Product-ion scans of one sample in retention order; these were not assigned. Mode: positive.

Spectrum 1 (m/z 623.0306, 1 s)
TOP, above 50% of base peak:
623.0265 540.0043
HIGH, 20-50%:
558.0157 477.9875
MID, 5-20%:
559.0153 416.9668 413.9789 415.9716 475.9973 455.9850 478.9941 291.9323 351.9633 393.9674 541.0117 331.9532 221.0857 430.4227 269.9447 270.9319 208.9930 552.7803 377.2354 322.8656 440.9323 352.9367 375.2766 312.0039 293.2089 98.9810 317.3566 457.9725 167.9453 313.3325 121.9997 456.9857

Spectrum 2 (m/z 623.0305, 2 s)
TOP, above 50% of base peak:
623.0345 540.0061
HIGH, 20-50%:
558.0187 475.9937 477.9897 333.9477 353.9549 455.9824
MID, 5-20%:
413.9746 541.0101 289.9439 415.9646 393.9735 349.9606 396.9602 309.9544 290.9291 373.9558 496.0229 479.0294 269.9308 191.8971 172.9461 291.9493 560.0316 414.9736 395.9676 478.9959 542.0033 351.9550 299.0614 331.9491 602.0234

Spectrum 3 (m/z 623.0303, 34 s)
TOP, above 50% of base peak:
540.0046 623.0298
HIGH, 20-50%:
475.9956 477.9830 331.9528
MID, 5-20%:
558.0174 415.9750 311.9441 393.9749 416.9532 353.9682 349.9456 394.9710 509.8064 559.0146 222.9728 289.9570 480.8278 292.9161 127.9898 221.0860 478.9813 373.9677 399.4438 398.1961 541.0057 436.0586 352.9418 414.9841 354.9472 245.9331 457.9821

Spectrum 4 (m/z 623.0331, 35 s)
TOP, above 50% of base peak:
540.0045 623.0319
HIGH, 20-50%:
477.9884 455.9806
MID, 5-20%:
541.0023 393.9763 558.0170 475.9953 332.9260 354.9352 478.9902 291.9339 97.9986 415.9745 196.1111 337.1029 621.2119 203.9688 248.9106 247.9345 269.9373 413.9755 329.9627 353.9780 331.9629 371.9689 395.9593 352.0327 351.9561 396.9709

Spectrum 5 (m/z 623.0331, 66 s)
TOP, above 50% of base peak:
540.0040 623.0293
HIGH, 20-50%:
558.0190 477.9884 541.0078 393.9765
MID, 5-20%:
475.9922 248.9844 289.9461 478.9791 413.9804 371.9723 455.9866 331.9561 542.0048 485.9414 351.9571 614.3148 260.8711 461.7294 269.0278 416.0934 204.9706 572.3128 292.9163 301.9633 308.9322 374.9687 299.7359 334.8657 349.9688 520.0052 303.1735 518.0172 127.9831 306.9370

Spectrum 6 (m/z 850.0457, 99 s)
TOP, above 50% of base peak:
808.0007
HIGH, 20-50%:
808.9940
MID, 5-20%:
809.9919 539.4398 511.7794 98.9198 237.0534 624.8841 293.9619 254.8258 704.6686 220.0737 371.1181 850.0570 639.6942 670.6994 714.1669 723.7449 790.9828 810.0322 391.0112 625.2618 233.1611 413.2966 675.9695 513.9582 641.9536 780.5074 497.0293 605.8800 313.2097 673.7290 683.0648 794.3184 809.1945 814.4902

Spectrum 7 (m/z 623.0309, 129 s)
TOP, above 50% of base peak:
623.0331 540.0056
HIGH, 20-50%:
477.9872 558.0198 475.9972 455.9860 457.9853
MID, 5-20%:
393.9731 394.9634 541.0080 415.9696 314.9392 395.9754 252.9316 256.9147 354.0183 287.9501 334.1277 169.0549 206.9721 248.9348 164.9372 619.4940 243.9389 370.8997 549.9520 353.9622 417.9689 248.9075 270.9881 389.9739 250.9191 200.0952 280.9334 306.9474 371.9738

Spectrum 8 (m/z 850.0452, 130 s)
TOP, above 50% of base peak:
807.9976
MID, 5-20%:
809.0087 693.9500 438.8604 293.2431 810.9819 451.1591 501.1324 662.1192 391.3334 809.1093 593.0941 808.1257 308.7506 372.9583 585.2872 680.5419 831.6896 649.5859 663.3627 555.7664 807.3235 525.3907 591.8797 676.7719 850.0484 563.7238 548.9316 807.5946 798.2894 809.9180

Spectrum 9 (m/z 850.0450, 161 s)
TOP, above 50% of base peak:
807.9970
HIGH, 20-50%:
809.0000
MID, 5-20%:
226.0647 225.0676 228.9821 630.3169 723.2527 850.0347 485.1532 442.2316 664.3923 355.0814 553.0378 211.1338 355.9397 298.0967 307.2506 549.3323 694.9767 433.3684 167.0372 427.0273 809.1127 847.3615 354.7631 506.7505 400.0901 507.0817 732.2778 159.0025 477.8905 664.2795 716.0271 564.7485 553.3464 622.7143

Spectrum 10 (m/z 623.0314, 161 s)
TOP, above 50% of base peak:
540.0051 623.0345
HIGH, 20-50%:
476.0008 558.0222 477.9857 415.9748 478.9908
MID, 5-20%:
332.9516 393.9698 432.2105 289.9391 353.9473 455.9855 374.7764 394.9746 448.7852 327.0979 495.9943 334.9531 532.3530 233.0791 292.9266 191.9611 359.2400 494.0069 297.2462 394.7067 125.9918 354.9503 267.9921 413.9772 456.9877 247.0481 333.9425 365.0238 199.1151

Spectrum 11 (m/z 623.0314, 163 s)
TOP, above 50% of base peak:
623.0348 540.0065
HIGH, 20-50%:
558.0143 559.0141 475.9981 455.9808
MID, 5-20%:
477.9852 349.9664 413.9746 209.9858 136.0655 393.9671 415.9612 382.1666 560.0251 191.9579 287.9604 192.0571 331.9602 351.9584 125.0053 289.9432 479.0020 503.9087 267.9369 542.3337 245.9434 63.0156 242.9474 469.3813 283.1636 477.0046 269.9420 268.9774 352.9384 227.9876

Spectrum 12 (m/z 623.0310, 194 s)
TOP, above 50% of base peak:
623.0355 540.0063
HIGH, 20-50%:
351.9614 455.9882 393.9677 558.0132 415.9641 125.9895
MID, 5-20%:
541.0165 183.0064 223.7662 458.0101 164.9576 113.0698 247.9268 298.1445 207.0322 272.1211 290.0013 316.2423 477.9911 292.0087 315.6840 421.1448 451.1254 531.5369 142.1230 413.9737 435.9585 349.1580 620.9545 139.1410 310.0198 392.2029 544.2192 191.9595

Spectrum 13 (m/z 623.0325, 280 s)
TOP, above 50% of base peak:
540.0092 623.0317
HIGH, 20-50%:
477.9854 351.9630 142.9511 455.9783 558.0188 415.9839 292.9230 311.9498 538.0147
MID, 5-20%:
144.0179 287.0028 457.9780 538.7745 117.0870 494.0043 171.9541 219.0543 479.7692 519.9959 188.9647 397.9322 413.9710 82.0613 517.2435 110.1069 353.9613 212.9224 215.0626 261.1368 247.9361 352.8895 566.4357 270.0034 334.2256

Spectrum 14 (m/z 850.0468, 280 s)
TOP, above 50% of base peak:
808.0008
HIGH, 20-50%:
809.0045
MID, 5-20%:
735.1309 626.1163 215.0830 659.3033 227.0968 569.3632 812.2612 326.1743 199.1037 650.9440 213.1632 847.4881 826.5777 428.8733 274.1248 571.3951 726.9348 762.0681 569.9705 382.9554 429.2480 251.0602 344.1797 455.2552 498.0751 540.7465 295.0907 347.0882 663.3622 734.3550 578.9513 660.9530 353.2667 437.0297

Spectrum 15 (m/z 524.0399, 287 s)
TOP, above 50% of base peak:
389.0778 301.1398 524.0451
HIGH, 20-50%:
390.0802 361.0844 301.2083 302.1390 407.0925
MID, 5-20%:
297.2348 247.0495 281.8170 412.8762 80.0979 261.0702 350.1058 479.0819 249.0392 254.1410 298.1276 102.0581 201.0919 301.1797 261.1152 320.0752 389.1501 411.9598 505.0604 273.0559 329.1464 353.1213 360.2202 146.9286 211.1482 263.0106 307.1948 362.0675

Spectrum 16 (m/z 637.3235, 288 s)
TOP, above 50% of base peak:
413.2649
HIGH, 20-50%:
269.0311
MID, 5-20%:
301.1413 415.3075 139.1387 312.1165 282.0208 384.9891 387.0865 635.3477 385.0476 355.1152 494.0071 286.0274 321.6812 110.0716 171.0068 487.3801 185.1627 195.0854 249.0488 116.0720 415.1292 526.9413 190.0184 247.0430 216.0464 385.2388 189.0153 277.9893 397.0681 239.1329 317.1056 414.2635 438.3111 547.2007

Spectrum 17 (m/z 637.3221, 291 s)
TOP, above 50% of base peak:
413.2642
HIGH, 20-50%:
301.1401 414.2693
MID, 5-20%:
247.0545 359.2439 237.0442 273.0548 413.3103 164.9351 413.0824 204.0655 377.2203 337.2236 338.3817 409.2532 412.0810 414.3600 453.9122 256.8479 635.3577 255.0448 288.1189 416.2681 509.0428 275.2024 393.0775 488.0693 138.0272 287.0301 539.2874 413.2177 413.4299 269.0303 501.3284 233.1672 340.7076

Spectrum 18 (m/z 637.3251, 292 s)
TOP, above 50% of base peak:
413.2661
HIGH, 20-50%:
131.0007 301.1418 302.1431
MID, 5-20%:
340.2051 409.2853 181.0808 202.1589 225.0646 130.0945 433.9563 187.0352 207.0600 184.0730 339.6591 149.0202 237.1299 247.0439 473.3214 519.2488 414.2642 571.3434 337.1615 172.1133 287.1446 163.0764 404.0861 547.2982 226.0408 269.0292 299.9771 359.2483 223.0354 263.0139 287.0234 393.0735

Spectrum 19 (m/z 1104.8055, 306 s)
TOP, above 50% of base peak:
562.8920
HIGH, 20-50%:
564.8944
MID, 5-20%:
565.8916 563.8945 484.9372 561.9090 568.1499 513.8587 564.5373 584.9069 494.9483 510.1120 586.8993 922.9977 80.9452 185.0396 469.3336 470.3289 563.9739 1078.9491 562.9688 926.8305 1006.0809 704.7947 281.2533 544.9196 564.7247 944.0237 542.9074 578.9133 739.5575 823.9456 874.8404 638.9248 244.2006 582.8995

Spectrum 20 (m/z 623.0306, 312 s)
TOP, above 50% of base peak:
540.0070 623.0320
HIGH, 20-50%:
331.9505 558.0115 477.9919 333.9426 475.9896 177.1303 539.2597 527.0234 541.0007
MID, 5-20%:
322.0984 223.1156 324.1566 352.9384 252.9949 455.9813 284.1546 292.9165 543.5334 334.9350 340.1135 549.5561 415.9756 112.0975 321.0326 508.5108 201.0497 238.8502 329.9551 226.9772 282.0742 99.0563 243.9306 245.1087 291.9341

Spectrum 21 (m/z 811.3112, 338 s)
TOP, above 50% of base peak:
425.1359
HIGH, 20-50%:
426.1411 409.1610
MID, 5-20%:
410.1619 427.1369
LOW, below 5%:
191.8586 391.7621 328.3285 388.2016 320.2245 428.1384 129.1055 379.8925 429.2441 270.0787 425.2153 577.2979 501.0922 128.9542 409.2409 184.0740 428.4867 423.9642 507.4353 300.0974 422.3817 779.3300 795.3995 383.2397 417.2539 580.0427 378.1549 421.2304 423.2687 425.9139 411.1829

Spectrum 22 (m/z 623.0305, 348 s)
TOP, above 50% of base peak:
623.0374 540.0075
HIGH, 20-50%:
477.9908 455.9842 413.9762 415.9767 143.1082 475.9982 558.0135 310.9762 472.0638 558.0206 266.2832 316.9498 375.9588 365.1416 478.3166 383.1464 257.0550 556.5964 222.9730 334.0443 378.3097 227.9576 129.0536 411.9841
MID, 5-20%:
289.9743 393.9592 436.3987 451.1720 521.0758 606.8931 125.9929 202.1193 138.1253 435.0253

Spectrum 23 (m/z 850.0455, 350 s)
TOP, above 50% of base peak:
808.0036
HIGH, 20-50%:
453.1897 809.0048
MID, 5-20%:
850.0465 700.9322 649.0442 808.1316 454.2282 662.6873 407.1326 810.0371 847.7147 601.0212 440.2358 425.1194 413.3207 475.2869 343.1225 416.3572 846.5807 179.0961 273.1846 297.1606 720.1555 807.7135 808.5103 580.3541 675.9967 758.8894 371.2138 420.2276 526.1703 544.2009 414.3519 504.3416 507.3952

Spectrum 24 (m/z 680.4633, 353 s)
TOP, above 50% of base peak:
680.4634 117.0892 409.1692
HIGH, 20-50%:
247.0699 265.1878 269.1354 249.0737 623.0365 215.1035 354.2202 364.9781 413.2644 455.0349 229.1655 322.2017 343.1407 510.3275 429.0917 118.0916 175.1305 410.1541 371.1523 225.2255 239.2834 297.9353 191.0335 227.1029 434.9504 617.0176 184.1807 551.4820 640.0658 233.1716 310.9830 384.3105 459.0465

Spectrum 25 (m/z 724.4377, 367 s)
TOP, above 50% of base peak:
437.1940
HIGH, 20-50%:
438.1957
MID, 5-20%:
313.3554 439.1953 296.3310 535.4305 185.0100 193.1191 171.1003 314.3794
LOW, below 5%:
297.2874 297.3319 343.1372 595.0856 369.2096 312.9318 373.0468 436.2960 119.0862 632.3848 142.9465 309.3273 379.2382 688.3740 311.2990 384.7707 635.0670 312.3053 440.2233 271.2660 424.3820 364.7619 242.2755 393.1563 642.3766 665.1201

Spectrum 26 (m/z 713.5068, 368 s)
TOP, above 50% of base peak:
299.3050
MID, 5-20%:
282.2770 437.1944 300.3096 438.1969 297.2927
LOW, below 5%:
280.2664 269.2138 711.4654 297.3456 283.1635 298.2993 582.2136 253.7385 254.8924 301.3141 552.4864 96.0914 298.2547 711.3912 210.2250 283.2864 674.0703 472.1847 642.9360 175.1333 313.2694 515.3831 162.0094 117.0932 475.1569 693.1754 453.1671 124.1245 365.1340 427.2205

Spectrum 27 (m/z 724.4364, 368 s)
TOP, above 50% of base peak:
437.1925
HIGH, 20-50%:
313.3618 438.1971
MID, 5-20%:
409.1566 101.0086 91.0596 517.8275 308.2026 102.0521 240.9747 534.7821 188.1460 681.3876 124.9986 293.2806 313.3167 678.8112 308.1188 434.8636 439.1963 281.2201 431.1656 401.2659 483.3466 299.3061 393.2745 343.1225 421.3000 502.9720 513.2553 261.2245 294.2738 305.1775 297.1708 539.1304 310.1635

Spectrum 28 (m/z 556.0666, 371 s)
TOP, above 50% of base peak:
421.1028
HIGH, 20-50%:
422.1017
MID, 5-20%:
301.0571 318.0630 285.0669 481.0291 215.0367 346.0544 496.2665 191.0804 231.0277 423.1086 249.0354 499.0576 556.0644 267.1209 362.0949 363.1201 480.2970 194.1150 335.2918 266.2542 167.1479 318.1047 350.0875 155.0322 334.1862 159.0527 307.0941 192.0819 305.2367 346.8999 363.0912 437.0803 353.0954 332.9954

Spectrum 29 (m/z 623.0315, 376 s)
TOP, above 50% of base peak:
540.0010 623.0334 477.9918
HIGH, 20-50%:
475.9878 558.0159 455.9897 378.0275 413.9768 373.9896 353.9521 271.0107 309.9511 541.0159 394.0120 427.1794 290.9228 600.8263 81.0704 621.4304 96.9232 125.9903 272.2097 331.9661 566.9994 123.9939 392.9868 541.0669 479.9874 122.8389 157.0708 441.2290 458.9914 479.1777 542.0282 109.0624 290.2011

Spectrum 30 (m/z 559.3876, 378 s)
TOP, above 50% of base peak:
272.2018 288.1959
HIGH, 20-50%:
270.1860 273.2001
MID, 5-20%:
289.2035 509.3535 290.2077 195.1158 231.0320 107.0868 311.2951 250.0597 400.2787 202.1051 453.1838 273.0662 321.1749 271.0760 537.2302 271.1841 203.0132 297.1295 429.2029 338.2316 124.1222 313.9451 147.0804 272.1604 301.0589 389.2206 286.2189 162.1358 171.7952 225.1211 372.1257 313.2693

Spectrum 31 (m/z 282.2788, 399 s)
TOP, above 50% of base peak:
184.0768
HIGH, 20-50%:
185.0807 172.0754 186.0886 168.0780 112.9261 198.0908
MID, 5-20%:
167.0707 169.0887 133.0632 150.1337 144.0777 199.0997 79.0535 131.0779 170.0878 193.1191 184.0379 130.0605 158.0656 159.0670 182.1037 183.0684 241.2679 282.2812 147.0274 184.1080 213.1170 143.0749 105.0743 200.0672 171.0587 199.0647 109.1019 174.0879 142.0780

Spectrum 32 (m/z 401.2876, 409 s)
TOP, above 50% of base peak:
401.2866
HIGH, 20-50%:
296.2903
MID, 5-20%:
365.9588 142.9347 119.0874 376.1400 287.0537 177.0193 310.3070 378.0005 191.0639 279.9416 165.0368 123.1211 227.2199 166.1342 109.1039 147.1214 275.7633 299.3199 141.9548 264.2692 184.2051 202.1109 241.1969 299.0001 387.2468 307.2716 368.2097
LOW, below 5%:
240.0560 324.2139 216.9150 378.0585 359.2176 399.2973 399.1742

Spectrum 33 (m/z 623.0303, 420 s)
TOP, above 50% of base peak:
623.0275 540.0029
HIGH, 20-50%:
477.9897 393.9630 541.0123 558.0164 455.9865 415.9741 416.9619 619.3091 271.9704 351.9646 496.1080 620.3300 337.3332
MID, 5-20%:
326.2645 133.0889 242.9723 327.3210 172.9855 371.1488 269.9417 394.9648 595.7650 185.9386 266.9292 359.2440 381.0444 312.0182 324.1961 325.1667 450.1762 465.0589 456.9870 467.2047 264.2566

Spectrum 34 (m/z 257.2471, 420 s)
TOP, above 50% of base peak:
175.0640
HIGH, 20-50%:
146.0616
MID, 5-20%:
147.0692 188.0696 130.0673 186.0571 175.0939 93.0584 131.0872 159.0651 120.9603 199.0984 176.0262 98.9752 174.0547 143.0749 133.0495 202.0883 158.0574 200.1066
LOW, below 5%:
189.0825 190.0869 65.0244 118.0701 173.0848 148.1552

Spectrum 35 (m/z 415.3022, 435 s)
TOP, above 50% of base peak:
415.3028
MID, 5-20%:
81.0705 109.1040 217.0938 142.9490 191.0090 84.0816 299.0760 351.1409 311.8323 360.2885 123.0418 242.2819 404.0624 177.1622 264.2696 271.2335 184.0704 279.2172 289.0241 164.9306
LOW, below 5%:
250.1670 264.2987 395.4065 295.2313 409.1730 325.1669 391.2041 152.1279 408.7148 156.0810 413.0261

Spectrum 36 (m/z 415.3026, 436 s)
TOP, above 50% of base peak:
415.3018
MID, 5-20%:
184.0758 119.0853 88.9381 197.9966 175.1518 326.2467 185.9821 72.9835 242.2881 340.3154 111.0792 387.2510 301.1352 317.2049 295.2006 318.9975 120.9429 413.2847 221.1219 373.2237 408.2608 157.0834 189.0170 398.0592 202.1223 233.9481 413.3413 355.1604 357.1148
LOW, below 5%:
341.2181 410.8636

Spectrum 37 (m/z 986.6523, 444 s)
TOP, above 50% of base peak:
482.3240
HIGH, 20-50%:
342.3070 341.3063 483.3315 464.3096
MID, 5-20%:
465.3119 343.3080 171.1398 129.0560 446.7794 311.3131 342.3464 585.2881 450.2272 556.5220 867.0629 481.2256 155.0125 216.0583 326.2361 486.2402 551.3055 184.1082 479.2958 225.1215 310.3105 483.6794 561.2778 927.0196 435.2248 468.1208 549.2818 155.0620 209.1170 480.2972 483.3935

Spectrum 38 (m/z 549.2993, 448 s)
TOP, above 50% of base peak:
379.1692
HIGH, 20-50%:
380.1720
MID, 5-20%:
549.2922 488.3006 104.9925 113.0614 229.1899 104.1104 105.0133 177.1093 301.1490 425.3534 166.0907 120.0526 152.1524 222.9435 275.1333 120.9953 134.0926 363.2755 381.1801 411.3270 109.1082 113.1502 113.9637 295.1664 315.1618 487.2864 183.1008 149.0300 234.1112 171.0640 335.2191 477.2437 313.7237 351.1372

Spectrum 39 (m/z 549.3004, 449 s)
TOP, above 50% of base peak:
379.1682
HIGH, 20-50%:
380.1725 381.1813
MID, 5-20%:
549.3070 298.1691 362.6544 259.0702 199.1322 104.9915 310.3493 396.2449 205.0778 233.1178 242.2826 380.2651 219.2106 267.1989 365.1344 275.2620 303.1877 411.8675 117.9643 104.1080 245.1275 143.8774 153.1249 205.1888 313.3401 439.1941 492.2947 493.8086 101.9960 411.1135 167.1479 268.1258 279.1042

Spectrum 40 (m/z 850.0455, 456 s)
TOP, above 50% of base peak:
807.9980
MID, 5-20%:
808.9949 149.1320 326.2720 105.0357 424.8700 850.0463 661.7213 189.1510 375.0656 676.3076 811.5947 492.1978 356.0752 488.2675 549.2941 663.2494 473.2917 530.7818 697.4796 248.1495 605.5529 295.2212 325.2889 767.2532 577.5854 350.2216 184.0746 314.3826 669.4702 809.1953 846.8073 157.0884 530.8184 745.6256 809.9898

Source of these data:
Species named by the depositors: Homo sapiens
Mass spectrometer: maXis
Preparation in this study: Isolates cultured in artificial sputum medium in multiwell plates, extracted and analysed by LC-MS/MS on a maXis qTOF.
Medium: artificial sputum medium
Material: culture
Data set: CF Strains ASM Media
Tags: Cystic Fibrosis, isolates, pathogen
